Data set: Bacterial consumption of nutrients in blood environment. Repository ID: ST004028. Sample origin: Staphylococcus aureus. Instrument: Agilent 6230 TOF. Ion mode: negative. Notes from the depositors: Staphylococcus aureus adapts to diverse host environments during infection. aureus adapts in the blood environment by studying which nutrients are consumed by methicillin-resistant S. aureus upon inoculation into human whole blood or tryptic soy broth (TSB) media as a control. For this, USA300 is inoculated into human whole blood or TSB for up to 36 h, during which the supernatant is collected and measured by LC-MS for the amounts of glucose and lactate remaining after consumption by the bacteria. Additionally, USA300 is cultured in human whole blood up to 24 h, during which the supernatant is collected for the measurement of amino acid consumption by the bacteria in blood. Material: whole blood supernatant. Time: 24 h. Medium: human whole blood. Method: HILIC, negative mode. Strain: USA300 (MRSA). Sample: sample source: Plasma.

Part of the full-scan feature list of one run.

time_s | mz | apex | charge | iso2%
159 | 284.029 | 6.0e3 | - | -
160 | 511.940 | 1.3e4 | - | -
160 | 401.126 | 1.2e4 | - | -
160 | 197.025 | 1.2e4 | - | -
160 | 746.209 | 1.2e4 | - | -
160 | 648.234 | 9.5e3 | - | -
160 | 768.190 | 7.1e3 | - | -
161 | 551.084 | 3.2e4 | - | -
161 | 621.230 | 2.2e4 | - | -
161 | 154.964 | 1.8e4 | - | -
161 | 839.164 | 8.8e3 | - | -
161 | 552.135 | 8.8e3 | - | -
161 | 239.056 | 7.3e3 | - | -
162 | 667.309 | 1.3e4 | - | -
162 | 681.324 | 1.2e4 | - | -
162 | 316.016 | 9.6e3 | - | -
162 | 671.040 | 8.3e3 | - | -
162 | 729.872 | 7.2e3 | - | -
163 | 1056.958 | 1.6e4 | - | -
163 | 418.111 | 8.0e3 | - | -
163 | 463.230 | 6.2e3 | - | -
164 | 413.965 | 8.9e3 | - | -
164 | 147.024 | 6.5e3 | - | -
164 | 218.968 | 6.5e3 | - | -
164 | 1092.053 | 5.9e3 | - | -
165 | 493.176 | 1.6e4 | - | -
165 | 592.239 | 6.7e3 | - | -
165 | 504.159 | 6.6e3 | - | -
166 | 187.029 | 1.3e4 | - | -
166 | 141.922 | 1.1e4 | - | -
166 | 668.783 | 1.0e4 | - | -
166 | 517.200 | 8.5e3 | - | -
166 | 653.290 | 7.7e3 | - | -
166 | 437.052 | 6.5e3 | - | -
167 | 239.953 | 1.9e4 | - | -
167 | 766.750 | 8.1e3 | - | -
167 | 598.275 | 6.4e3 | - | -
167 | 220.956 | 6.3e3 | - | -
168 | 750.775 | 2.7e4 | - | -
168 | 302.012 | 1.6e4 | - | -
168 | 1056.933 | 1.3e4 | - | -
168 | 476.222 | 1.3e4 | - | -
168 | 378.240 | 8.7e3 | - | -
168 | 393.109 | 8.6e3 | - | -
168 | 330.886 | 6.0e3 | - | -
169 | 352.964 | 1.2e4 | - | -
169 | 208.953 | 9.2e3 | - | -
169 | 195.938 | 9.0e3 | - | -
169 | 581.834 | 7.0e3 | - | -
169 | 788.749 | 6.5e3 | - | -
170 | 848.750 | 1.5e4 | - | -
170 | 530.225 | 7.5e3 | - | -
170 | 641.810 | 7.0e3 | - | -
171 | 171.006 | 3.3e4 | - | -
171 | 690.776 | 9.3e3 | - | -
171 | 543.124 | 6.6e3 | - | -
172 | 652.798 | 3.2e4 | - | -
172 | 554.821 | 2.7e4 | - | -
172 | 198.025 | 1.7e4 | - | -
172 | 254.987 | 1.5e4 | - | -
172 | 447.205 | 1.3e4 | - | -
172 | 461.216 | 1.1e4 | - | -
172 | 548.815 | 1.1e4 | - | -
172 | 181.034 | 1.1e4 | - | -
172 | 592.809 | 9.0e3 | - | -
172 | 205.030 | 7.6e3 | - | -
172 | 333.049 | 7.6e3 | - | -
172 | 529.108 | 7.6e3 | - | -
172 | 265.032 | 6.9e3 | - | -
172 | 587.254 | 6.6e3 | - | -
172 | 573.228 | 6.1e3 | - | -
173 | 336.887 | 2.6e4 | - | -
173 | 870.734 | 1.0e4 | - | -
173 | 507.230 | 7.2e3 | - | -
173 | 243.026 | 6.5e3 | - | -
173 | 270.940 | 6.4e3 | - | -
174 | 352.886 | 9.8e3 | - | -
174 | 450.840 | 7.6e3 | - | -
174 | 223.035 | 6.4e3 | - | -
175 | 499.153 | 9.6e3 | - | -
175 | 204.983 | 9.4e3 | - | -
175 | 570.804 | 8.3e3 | - | -
175 | 472.822 | 5.9e3 | - | -
176 | 674.780 | 1.7e4 | - | -
176 | 772.756 | 1.4e4 | - | -
176 | 238.925 | 8.8e3 | - | -
176 | 112.035 | 6.5e3 | - | -
177 | 110.993 | 1.0e4 | - | -
177 | 309.997 | 9.5e3 | - | -
177 | 235.990 | 9.2e3 | - | -
177 | 309.160 | 6.1e3 | - | -
178 | 394.846 | 1.1e4 | - | -
178 | 222.960 | 1.0e4 | - | -
178 | 794.740 | 7.4e3 | - | -
178 | 267.045 | 6.1e3 | - | -
179 | 456.845 | 2.0e4 | - | -
179 | 439.086 | 1.8e4 | - | -
179 | 272.921 | 1.5e4 | - | -
179 | 537.066 | 1.1e4 | - | -
179 | 521.219 | 8.7e3 | - | -
